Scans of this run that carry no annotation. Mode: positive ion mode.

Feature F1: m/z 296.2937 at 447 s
>50%:
296.292
20-50%:
277.215
<5%:
294.220 280.235 279.226 278.223 260.215 259.208 247.246 198.182 189.109 184.174 181.125 179.142 171.116 151.112 141.093 139.116 128.108 125.100 123.115 121.101 119.087 114.086 113.096 111.117 99.080 95.086

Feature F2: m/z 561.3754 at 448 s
>50%:
561.373 267.158 249.143
20-50%:
559.445 559.366 558.402 263.166 251.130 250.140 207.134 207.095 189.114
5-20%:
501.373 489.339 349.233 335.221 309.187 309.161 280.231 277.206 275.209 271.188 268.166 261.126 223.132 211.127 115.075 109.100

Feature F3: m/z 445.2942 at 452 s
>50%:
301.215
20-50%:
445.290
5-20%:
443.341 303.225 302.213 167.062
<5%:
427.338 425.340 389.150 359.287 358.246 334.115 327.243 321.284 301.139 274.229 271.182 269.255 214.117 209.107 177.168 173.113 173.103 170.121 130.092 129.093 125.091 109.102

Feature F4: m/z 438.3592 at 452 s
>50%:
438.362 293.210
20-50%:
421.345 420.346 324.253 296.215 279.234 277.223 267.106 261.227 226.196 211.118 207.113 153.098 139.036
5-20%:
436.057 405.273 393.207 308.253 306.228 297.213 223.128 213.162 177.128 135.086 125.065 121.067 95.083

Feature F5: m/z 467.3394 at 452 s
>50%:
449.360 295.229 293.213 278.226 277.214
20-50%:
467.340 465.318 464.364 451.289 449.389 311.223 299.259 296.237 294.209 279.229 245.173 241.179 189.104 188.125 188.096 181.125 175.112 165.088 155.108 154.122 154.074 99.079 91.062

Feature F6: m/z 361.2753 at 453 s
>50%:
123.049 105.037
20-50%:
359.252 163.075
5-20%:
359.208 106.045
<5%:
334.284 316.256 309.279 297.282 265.256 214.145 179.140 164.073 135.088 124.052 123.008 107.035 107.001 106.026 95.072

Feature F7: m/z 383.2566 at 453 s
>50%:
383.261
5-20%:
381.285 350.345 318.208 271.138 252.233 243.165 228.130 218.186 213.151 213.128 184.111 172.101 151.144 148.051 143.109 118.087 102.056 81.072
<5%:
368.220 367.329 364.245 363.245 349.188 251.127 196.102 147.108 107.083

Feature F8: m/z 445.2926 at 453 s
>50%:
445.294 301.215
5-20%:
443.340 443.256 442.369 429.383 427.339 427.291 333.094 321.285 315.227 302.212 233.078 225.189 213.177 194.106 185.113 171.107 167.058 164.106 161.130 155.106 142.077 130.093 129.091 125.838 114.065 95.070

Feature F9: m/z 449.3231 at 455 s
>50%:
449.319
20-50%:
447.309 303.228
5-20%:
447.258 432.360 431.370 431.334 429.371 414.350 385.288 376.978 362.212 293.208 279.231 277.219 265.238 261.145 242.189 229.152 211.169 187.147 181.082 178.125 173.128 169.087 166.127 163.152 84.058

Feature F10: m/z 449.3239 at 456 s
>50%:
449.323
5-20%:
447.309 277.219
<5%:
447.249 446.281 435.385 431.310 387.288 387.269 317.215 303.219 292.192 285.210 275.187 265.183 255.163 194.184 191.183 173.139 169.078 161.111 153.064 151.108 129.059 123.078 110.107 101.058 89.007

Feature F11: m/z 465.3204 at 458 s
>50%:
463.343 349.203 223.094
20-50%:
446.284 350.196 318.190 312.170 309.174 295.156 277.211 237.111 181.106 179.146 173.120 129.091
5-20%:
447.324 377.223 349.123 295.226 293.254 293.174 278.208 261.185 249.220 203.174 183.067 167.074 109.104

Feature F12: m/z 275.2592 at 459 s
>50%:
241.175 241.101 232.169 221.155 198.089 193.163 192.090 177.123 175.147 142.826
20-50%:
239.960

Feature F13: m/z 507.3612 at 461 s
>50%:
505.367 505.344 194.142
20-50%:
507.361 505.217 491.360 448.361 423.307 350.198 337.281 337.259 335.266 327.222 319.224 296.218 279.229 277.218 263.194 235.140 229.145 213.142 211.139 195.139 193.120 186.132 175.101 174.095 93.069

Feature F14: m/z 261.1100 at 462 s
>50%:
261.108
20-50%:
245.225
5-20%:
245.196 241.203 217.182 161.135

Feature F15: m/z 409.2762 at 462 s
>50%:
409.275 129.089
20-50%:
407.309
5-20%:
407.251 407.165 391.279 389.276 321.396 279.228 277.204 233.235 229.170 227.119 211.134 209.113 196.097 195.136 189.110 187.109 167.152 148.068 147.048 139.105 131.095 125.095 100.113 97.099 95.084

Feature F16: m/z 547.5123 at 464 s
>50%:
547.515 529.498
20-50%:
545.391 545.347 530.493 293.217 266.260 265.251 251.209
5-20%:
531.506 531.428 531.402 530.415 529.396 527.475 511.503 433.274 419.222 377.273 291.195 279.154 277.208 254.179 238.180 193.080 149.132 109.097 95.084

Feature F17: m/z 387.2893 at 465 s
>50%:
123.048 105.037
5-20%:
387.290 352.041 213.146 213.116 183.095 173.104 148.062 124.049 124.037 114.105 105.072 103.069 102.056 97.024
<5%:
368.266 367.339 353.258 323.299 321.111 256.115 229.141 213.097 183.024 145.067 123.078 107.014

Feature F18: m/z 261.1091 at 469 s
>50%:
261.110
5-20%:
245.226
<5%:
259.216 203.163 197.117 173.103 165.151 165.091 163.132 161.118 95.087

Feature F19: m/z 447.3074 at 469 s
>50%:
447.303 303.228
20-50%:
445.223
5-20%:
445.345 389.143 304.229 303.163
<5%:
445.151 406.300 354.256 337.274 331.220 324.293 315.099 277.200 276.210 273.321 260.148 259.034 247.174 223.020 210.074 177.165 173.126 173.101 167.061 133.114 99.091

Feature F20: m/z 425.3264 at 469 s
>50%:
338.278 337.276 279.234 180.990 129.092
20-50%:
423.283 408.285 367.170 338.249 337.228 277.218 184.142 183.079 171.063 153.173 143.109 129.060
5-20%:
423.324 423.229 407.279 237.054 223.207 198.996 191.151 181.020 172.129 169.142 168.120

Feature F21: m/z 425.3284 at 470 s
>50%:
423.286 337.277 180.993 129.093 129.071
20-50%:
423.358 338.285 337.239 323.235 315.213 311.125 307.184 298.282 290.212 277.221 251.241 229.140 217.165 212.124 198.991 173.086 170.118 163.108 143.117 138.132 130.082 97.065 95.083

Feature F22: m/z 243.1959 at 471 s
>50%:
187.128
20-50%:
187.076 169.123 168.129 133.100 115.081
5-20%:
227.172 227.147 225.126 224.134 218.759 187.099 169.069 168.172 133.066 85.067
<5%:
143.950

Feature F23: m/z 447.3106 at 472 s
>50%:
447.312 445.223 303.232
20-50%:
445.259 297.283 167.063
5-20%:
445.368 445.325 430.251 374.224 371.181 359.005 333.113 303.063 291.173 277.211 259.049 259.023 256.192 249.142 210.085 207.173 203.086 178.011 177.079 143.015 99.081 85.101

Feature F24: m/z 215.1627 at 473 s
>50%:
159.104
20-50%:
215.165 158.132 141.117 95.085
5-20%:
196.138

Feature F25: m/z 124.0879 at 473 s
>50%:
124.089
5-20%:
123.108 123.083 123.063

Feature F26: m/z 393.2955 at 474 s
>50%:
393.292
20-50%:
263.159
5-20%:
375.284 277.156 261.225 237.137 181.079 170.062
<5%:
376.295 352.328 291.205 264.154 262.225 262.153 251.162 249.180 241.168 233.199 222.161 209.139 195.129 191.122 188.055 177.124 140.146 135.051 130.130 109.110

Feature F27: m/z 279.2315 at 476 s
>50%:
279.228
20-50%:
191.143
5-20%:
277.214 277.186 263.242 261.226 260.216 259.196 233.217 223.167 207.157 189.159 189.125 187.154 175.143 167.146 161.134 153.081 147.116 141.097 137.139 135.112 123.107 97.046 95.094
<5%:
201.156 163.149 125.106

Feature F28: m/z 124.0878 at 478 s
>50%:
124.087
5-20%:
124.142 124.067

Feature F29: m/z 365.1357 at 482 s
>50%:
365.137
20-50%:
363.285
5-20%:
363.229 277.219
<5%:
363.156 360.959 346.233 279.235 275.219 273.239 259.188 255.202 255.124 245.098 243.106 235.180 233.224 220.169 179.147 173.133 167.092 164.113 151.118 141.096 123.118 99.076 81.074

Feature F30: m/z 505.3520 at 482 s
>50%:
505.349
20-50%:
361.269
5-20%:
503.341 404.281 388.277 362.289 329.256 308.240 295.270 287.233 280.213 226.182 213.148 193.088 183.055 164.142 151.118 109.101
<5%:
489.349 444.235 370.192 362.241 334.249 317.220 277.219 231.191 217.130 159.108

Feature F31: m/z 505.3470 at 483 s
>50%:
505.347 361.278
20-50%:
362.281 179.147 171.088
5-20%:
503.335 488.381 461.326 403.296 336.249 334.242 315.230 293.191 289.146 282.175 277.194 265.251 237.131 221.101 213.149 209.115 187.155 167.071 165.128 153.113 147.122 125.089 109.003

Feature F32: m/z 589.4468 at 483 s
>50%:
589.440 587.412 293.213 279.229 277.218
20-50%:
586.417 419.345 417.340 400.343 376.244 361.260 338.089 335.229 317.217 297.234 295.217 294.184 291.188 289.163 247.131 237.152 179.144 173.117 161.132 159.121 151.112 107.087 95.086

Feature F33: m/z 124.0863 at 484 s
>50%:
124.086
<5%:
90.126

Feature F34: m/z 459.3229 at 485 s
>50%:
457.390 457.292 439.374 425.261 423.372 308.208 302.210 300.198 271.060 238.129 218.149 179.150
20-50%:
457.357 403.381 301.217 297.224 287.273 285.147 257.223 214.187 214.150 197.105 189.068 181.076 175.074 171.061 163.076 127.113

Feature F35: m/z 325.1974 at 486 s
>50%:
325.197
5-20%:
323.169 309.227 308.267 307.202 283.268 283.241 279.223 275.195 266.249 265.258 262.220 253.222 247.250 224.152 205.204 199.109 194.161 150.138 149.137 123.111 111.121 111.085
<5%:
288.148 195.137 169.088 139.103 113.089

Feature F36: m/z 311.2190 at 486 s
>50%:
293.208
20-50%:
294.207 276.191 273.187 261.242 256.270 249.183 219.135 211.122 195.106 179.114 125.078 99.063 96.086
5-20%:
309.210 295.223 278.241 277.219 265.228 229.197 169.087 139.117 135.105 95.080

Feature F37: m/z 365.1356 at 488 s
>50%:
363.299
20-50%:
301.226 245.160
5-20%:
361.750 330.116 329.194 323.205 289.184 276.147 275.202 267.209 261.199 223.058 185.115 184.137 175.148 161.096 139.112 93.070

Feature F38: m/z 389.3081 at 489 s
>50%:
123.049 105.038 105.025
20-50%:
230.216 192.116 124.048
5-20%:
387.358 387.273 387.169 387.022 375.297 372.209 371.198 369.254 335.259 296.835 135.081 123.010 109.066 104.973

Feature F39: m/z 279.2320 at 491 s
>50%:
261.185 232.214 223.155 113.096 95.084
20-50%:
261.223 185.156 173.121 169.118 161.125 131.071 109.099 103.120 97.069

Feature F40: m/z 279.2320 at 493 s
>50%:
277.218
20-50%:
261.214 242.194 241.197 217.089 202.167 195.136 185.103 183.149 179.151 151.124 143.086 142.106 141.095 137.091 135.108 124.122 109.098 103.075 95.067 94.075
5-20%:
263.330 162.131 107.088

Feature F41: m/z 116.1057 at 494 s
>50%:
116.106
5-20%:
85.088

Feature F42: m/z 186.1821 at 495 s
>50%:
169.131 141.088
20-50%:
116.109

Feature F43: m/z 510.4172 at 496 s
>50%:
510.417 323.291 228.158 170.119
20-50%:
508.355 410.336 325.306 308.212 295.221 277.170 255.161 228.122 213.146 209.124 198.147 179.149 125.105 95.084
5-20%:
388.315 323.226 293.225 283.137 276.227 236.089 210.176 137.094 123.119 109.085

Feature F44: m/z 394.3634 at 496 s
>50%:
394.365 130.126
20-50%:
392.365 392.292 391.085 354.349 193.907 107.091
5-20%:
392.260 377.313 377.264 335.285 296.259 290.203 277.164 268.171 255.132 233.185 199.136 179.105 147.113 133.103
<5%:
123.115

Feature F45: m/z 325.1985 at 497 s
>50%:
325.199
5-20%:
323.301 323.275 323.187 309.199 308.264 305.257 305.197 289.247 289.179 289.144 279.144 269.193 265.254 265.182 223.125 199.174 198.146 183.140 177.167 153.096 140.056 129.092 125.137 125.101 99.107 94.072
<5%:
284.277

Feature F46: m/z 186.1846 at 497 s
>50%:
186.183
5-20%:
118.089

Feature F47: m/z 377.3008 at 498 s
>50%:
377.302 375.288
20-50%:
375.351
5-20%:
372.822 360.250 359.285 323.237 320.235 314.242 261.231 212.152 178.173
<5%:
294.291 195.123 93.069

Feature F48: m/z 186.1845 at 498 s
>50%:
186.184
5-20%:
168.114

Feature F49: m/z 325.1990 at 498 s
>50%:
325.202
20-50%:
323.294
5-20%:
323.208 323.171 308.200 307.112 303.284 289.180 285.274 285.196 283.278 283.255 277.170 275.188 273.189 271.241 256.193 249.149 223.154 189.109 177.109 161.057 154.092 97.067
<5%:
179.135

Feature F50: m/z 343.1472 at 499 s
>50%:
163.075
20-50%:
105.030
5-20%:
341.310 298.265 285.124 198.946 189.787 172.087 171.076 164.080 142.121 138.097 135.115 135.037 127.151 123.122

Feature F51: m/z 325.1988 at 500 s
>50%:
325.196
5-20%:
323.285 309.220 307.273 305.241 289.173 285.264 284.275 262.167 255.113 251.059 249.192 235.126 229.210 209.072 191.105 154.926 135.116 93.056
<5%:
307.197

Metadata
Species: Homo sapiens
Acquired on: maXis
This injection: method: reverse phase C18, positive ESI, maXis II; extract: 80% methanol; clinical group: deceased; material: skin swab; treatment: decomposition of donor body outdoors
Title: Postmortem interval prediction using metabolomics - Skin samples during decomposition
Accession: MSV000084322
